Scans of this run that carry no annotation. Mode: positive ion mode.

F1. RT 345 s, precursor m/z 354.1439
126.031 100
98.001 51
183.051 38
250.150 24
157.073 23
117.064 8
127.034 7
254.123 7
268.159 5
120.075 5
251.153 5
128.027 4
91.050 4
70.991 4
184.055 4
99.004 3
347.146 3
129.064 3
169.073 2

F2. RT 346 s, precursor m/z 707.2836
254.123 100
183.051 79
157.073 64
282.117 35
126.031 31
255.126 16
426.171 13
184.054 8
158.076 7
283.120 6
250.150 6
268.140 6
256.120 5
427.174 4
185.048 4
197.066 4
98.001 3
365.157 3
347.146 3
171.087 3
296.132 3
159.068 3
382.183 2
311.165 2

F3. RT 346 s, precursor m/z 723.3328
268.138 100
197.067 71
171.088 57
296.133 52
140.047 30
269.142 22
410.194 21
266.124 18
294.116 12
195.052 12
169.072 10
297.136 8
198.068 7
138.030 7
411.196 7
270.137 6
573.196 6
172.090 5
199.062 5
250.149 4
267.123 4
298.126 3
173.083 3
141.051 3
491.254 2
295.120 2
124.075 2
365.175 2
133.081 2
89.055 2

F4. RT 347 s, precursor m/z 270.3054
270.307 100
186.214 64
158.182 9
187.216 9
102.126 5

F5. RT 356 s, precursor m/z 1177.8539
357.267 100
358.271 29
375.277 15
785.571 9
155.064 8
339.258 7
373.262 4
376.281 4
786.574 4
355.253 3
359.273 3
173.074 2

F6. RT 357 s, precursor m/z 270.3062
270.306 100
186.213 28
102.122 4
184.197 3
187.218 2
125.016 1
114.123 1

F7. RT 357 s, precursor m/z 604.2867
448.249 100
212.065 53
113.054 50
263.167 31
392.190 28
449.251 27
69.030 25
481.352 19
156.003 17
164.102 17
219.176 15
148.105 14
202.149 13
393.190 9
492.240 9
213.073 9
146.088 8
124.034 8
241.090 8
297.151 7
450.256 7
108.038 7
86.091 5
155.063 5
120.075 5
482.358 5
245.159 5
95.044 5
114.058 5
129.064 4
474.225 4
135.094 4
200.138 4
299.128 4
604.290 3
165.071 3

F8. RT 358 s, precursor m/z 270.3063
270.305 100
186.215 36
184.199 5
187.219 3
102.124 3

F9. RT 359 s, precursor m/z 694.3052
268.138 100
197.067 66
171.088 60
296.132 55
140.047 32
488.203 31
269.140 17
381.170 16
266.123 13
489.206 12
233.124 11
297.136 11
245.120 9
133.081 9
169.071 8
198.071 8
195.050 7
102.063 6
172.093 5
294.116 5
124.075 5
382.171 5
138.032 4
173.082 4
298.135 4
155.064 4
89.055 4
141.050 4
250.147 4
270.135 4
143.073 3
199.065 3
129.064 3
375.193 3

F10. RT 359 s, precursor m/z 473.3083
346.118 100
473.308 62
424.027 24
347.122 22
426.026 19
427.033 14
471.293 13
425.031 13
378.089 11
252.077 6
164.941 6
348.127 4
212.072 4
318.991 3
428.036 3
345.108 3
316.992 3
213.080 3
310.090 3
379.094 3
162.944 3
457.021 3
410.012 2
343.957 2
173.083 2

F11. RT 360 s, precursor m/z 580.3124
268.138 100
197.066 89
171.088 53
140.046 38
285.185 37
250.149 37
296.132 33
410.228 18
269.141 16
198.069 10
392.218 8
251.152 8
286.188 8
375.195 7
98.001 7
580.310 6
297.133 6
172.090 6
411.232 5
270.134 5
199.064 4
141.049 3
120.075 3
117.065 3
347.197 3
245.118 2
173.082 2
298.129 2
393.221 2
276.127 2

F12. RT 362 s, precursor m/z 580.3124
268.138 100
197.066 99
171.088 61
140.046 57
250.149 41
285.186 35
296.131 35
98.001 33
410.228 17
269.140 16
198.069 12
365.307 9
580.314 9
251.153 9
375.194 8
286.188 7
392.220 6
297.135 6
172.090 5
141.049 5
270.135 5
120.075 5
411.230 3
366.311 3
143.075 3
199.062 3
266.120 3
245.118 3
426.168 3
376.199 2
142.042 2
347.146 2
195.051 2
276.128 2
393.220 2

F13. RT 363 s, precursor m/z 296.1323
140.046 100
197.066 15
138.032 15
141.049 7
142.044 6
140.025 5
171.088 4

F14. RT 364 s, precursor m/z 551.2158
156.005 100
392.187 56
241.092 31
113.054 26
69.030 22
393.190 18
202.151 14
157.008 13
108.039 10
242.093 8
146.090 8
120.074 8
245.156 7
158.001 7
237.186 6
129.065 6
394.187 5
243.089 5
203.154 4
164.099 3
208.089 3
218.145 3
200.134 3
67.050 3
92.045 3
95.044 3
219.175 3
271.105 3
221.164 2
201.140 2
220.160 2
91.051 2

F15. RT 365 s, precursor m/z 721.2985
268.138 100
197.066 79
171.088 56
140.046 36
296.132 35
266.123 30
195.051 24
269.141 17
169.072 17
426.170 14
138.031 11
198.069 9
294.117 9
250.150 7
172.090 7
270.136 7
297.135 6
267.126 5
98.001 4
199.062 4
347.146 4
427.174 4
141.049 3
365.156 3
507.227 3
382.184 3
196.054 3
311.163 3
251.152 2

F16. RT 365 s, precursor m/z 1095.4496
392.188 100
113.054 25
393.191 23
436.175 9
241.092 7
394.187 7
548.225 5
155.063 4
156.005 4
69.030 3
418.166 3
245.156 2
504.236 2
437.177 2

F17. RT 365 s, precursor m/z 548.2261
156.004 100
392.186 47
113.054 30
241.093 21
69.030 20
157.009 13
393.190 10
120.077 7
108.037 6
202.147 6
237.192 6
146.089 5
261.158 4
357.150 4
129.062 4
394.191 4
203.155 4
158.003 3
243.084 3
164.098 3
281.173 3
546.337 3
92.045 3
103.050 3
216.132 3
245.153 3

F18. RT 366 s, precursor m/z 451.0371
451.036 100
162.943 30
164.941 24
160.044 20
289.098 11
225.056 6
185.039 6
157.069 5
316.993 5
318.990 4
303.972 4
305.972 4
130.059 4
254.095 3
291.997 3
355.117 3
135.050 3
159.035 2
226.063 2
103.049 2
148.069 2
163.946 2
293.994 2
161.047 2
172.079 2
290.099 2
147.916 2
145.917 1
155.059 1
170.070 1
320.976 1
323.978 1
322.975 1
175.054 1
145.069 1
169.069 1

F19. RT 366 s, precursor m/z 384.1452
186.033 100
98.001 62
243.052 42
140.047 32
250.150 29
217.075 22
187.036 14
188.030 11
314.124 10
268.160 9
117.064 8
244.056 8
120.075 6
251.152 6
245.048 5
139.037 4
138.032 3
141.049 3
99.004 3
315.125 3
129.065 3
91.051 3
89.036 2
218.074 2
146.090 2
99.996 2

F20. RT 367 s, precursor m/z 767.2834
314.125 100
243.053 87
217.074 77
186.033 35
342.119 30
315.128 18
426.169 12
218.077 11
316.123 9
343.121 8
187.036 7
140.046 7
245.050 7
219.071 7
244.054 7
155.064 6
98.001 4
250.149 4
188.027 4
451.040 3
133.082 3
427.177 3
173.075 3
344.117 3
347.146 2
348.145 2
382.185 2
251.150 2
141.048 2
507.222 2

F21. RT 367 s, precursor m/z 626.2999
623.013 100
624.012 25
540.993 13
177.105 9
155.064 9
89.055 9
102.063 9
133.078 6
268.139 5
583.290 5
622.011 4
124.074 4
197.070 3
73.024 3
250.152 3
285.186 3
541.995 3
87.039 3
456.978 3
171.089 3
243.053 2
476.977 2
475.974 2
331.159 2
221.131 2
127.068 2
80.052 2

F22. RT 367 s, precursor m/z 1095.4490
392.188 100
155.063 62
245.156 39
418.166 34
548.225 30
393.190 24
156.005 20
173.074 19
241.090 18
205.097 11
199.088 11
113.054 11
205.078 11
99.040 10
549.227 10
419.167 9
141.048 8
191.084 8
213.105 7
223.088 7
246.158 7
159.060 7
249.125 6
143.064 6
436.176 6
217.099 6
394.183 6
504.235 6
125.055 5
261.152 5
546.208 5
202.150 5
528.198 4
529.209 4
95.045 4
374.177 4

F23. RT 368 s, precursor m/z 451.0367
451.037 100
162.943 44
164.941 29
160.044 28
289.098 13
225.055 10
185.039 7
157.069 6
316.991 5
303.970 5
254.094 5
155.063 5
293.996 5
318.991 4
172.081 4
305.970 4
159.036 4
290.102 3
103.048 3
130.059 3
148.067 3
161.048 3
135.048 3
291.994 3
226.062 3
355.119 3
320.977 2
213.085 2
323.979 2
170.069 2
134.040 2
183.035 2
143.063 2
175.057 2
131.063 2
208.033 2

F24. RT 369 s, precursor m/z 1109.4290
155.064 100
392.187 57
245.156 35
418.164 31
141.048 21
562.203 20
173.074 20
213.105 18
205.099 17
199.089 14
113.055 13
393.190 12
191.083 12
159.058 11
156.003 10
241.091 10
111.038 10
99.039 9
563.208 8
156.067 8
143.063 8
125.053 7
249.124 7
217.099 7
419.171 6
127.033 6
518.218 5
202.152 5
436.178 5
261.150 5
263.166 5
231.112 5
109.022 5
246.158 4
367.146 4
235.109 3

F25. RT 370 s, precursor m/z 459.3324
459.331 100
457.314 67
457.182 40
165.085 32
371.152 13
439.174 11
440.176 9
203.173 7
243.127 7
411.181 6
205.119 6
203.094 5

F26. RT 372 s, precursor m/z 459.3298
459.329 100
457.314 36
151.069 4
165.079 3

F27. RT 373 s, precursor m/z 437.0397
435.042 100
437.040 98
162.943 19
164.941 18
273.104 14
144.049 13
304.979 9
303.972 8
306.978 8
305.972 8
130.059 4
316.992 4
275.978 3
318.990 3
119.055 3
274.107 3
277.976 2
307.984 2
355.118 2
103.049 2

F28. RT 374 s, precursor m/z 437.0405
435.042 100
437.040 96
162.943 25
164.941 23
144.049 20
273.104 18
303.972 13
304.980 12
305.973 11
306.978 11
130.059 6
316.993 5
119.055 4
318.990 4
275.979 4
274.106 4
355.119 4
307.984 4
103.049 4
277.976 3
155.054 3
148.069 2
156.061 2
144.933 2
172.080 2
287.977 2
289.978 2
248.968 2
146.931 2
145.068 2

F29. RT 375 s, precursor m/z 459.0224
438.043 100
439.044 18
164.941 15
457.027 13
459.024 9
307.982 8
274.105 7
456.052 7
119.055 6
306.980 5
319.992 3
437.041 3
165.944 3
144.049 3
145.054 2
165.085 2
120.056 2
149.074 2

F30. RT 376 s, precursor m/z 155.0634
95.080 100
111.039 42
95.043 35
109.023 34
93.065 28
109.095 22
127.070 20
112.106 13
137.090 13
83.045 12

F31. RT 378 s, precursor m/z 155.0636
95.081 100
95.044 39
111.039 23
97.024 17
124.045 14
109.025 13
81.029 12
127.070 9
72.040 8
67.051 8

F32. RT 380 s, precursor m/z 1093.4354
392.187 100
155.063 80
245.156 44
418.165 43
530.215 39
393.190 29
241.091 26
173.074 25
156.005 24
141.048 21
199.088 17
205.099 16
919.387 13
113.054 13
528.196 12
191.083 10
246.159 9
95.045 8
156.066 8
213.104 8
249.123 8
531.217 8
920.387 8
202.150 7
159.060 7
261.150 7
99.040 6
214.112 6
331.125 6
217.098 6
484.212 6
143.065 6
419.170 6
302.127 5
231.113 5
373.203 5

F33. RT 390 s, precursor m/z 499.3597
499.363 100
497.339 43
469.354 15
415.303 14
416.307 11
337.260 10
261.129 9
167.064 8
431.229 8
135.110 7

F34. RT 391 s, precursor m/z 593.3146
301.145 100
180.095 41
302.146 20
299.131 6
300.128 6
181.098 6
155.064 3
133.081 3
303.152 2

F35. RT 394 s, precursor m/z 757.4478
757.451 100
155.064 2

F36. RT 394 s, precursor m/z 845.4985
845.501 100
155.063 2

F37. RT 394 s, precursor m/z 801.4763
801.475 100
155.064 1

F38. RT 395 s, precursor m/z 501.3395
501.343 100
499.362 35
133.080 9
121.058 5
498.273 5
165.081 4

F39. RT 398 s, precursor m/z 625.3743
622.010 100
625.374 38
623.013 26
539.990 13
477.977 5
557.999 4
393.956 4
540.995 3
455.977 3
475.978 2
415.957 2

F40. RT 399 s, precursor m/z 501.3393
501.339 100
499.362 10
95.078 2

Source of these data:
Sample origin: Homo sapiens
Instrument: maXis
Preparation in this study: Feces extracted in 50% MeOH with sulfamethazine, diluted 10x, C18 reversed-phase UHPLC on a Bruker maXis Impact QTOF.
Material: feces
Clinical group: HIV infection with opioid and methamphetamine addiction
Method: C18 RP-UHPLC, Bruker maXis Impact
Extract: 50% methanol
Treatment: no buffer
Data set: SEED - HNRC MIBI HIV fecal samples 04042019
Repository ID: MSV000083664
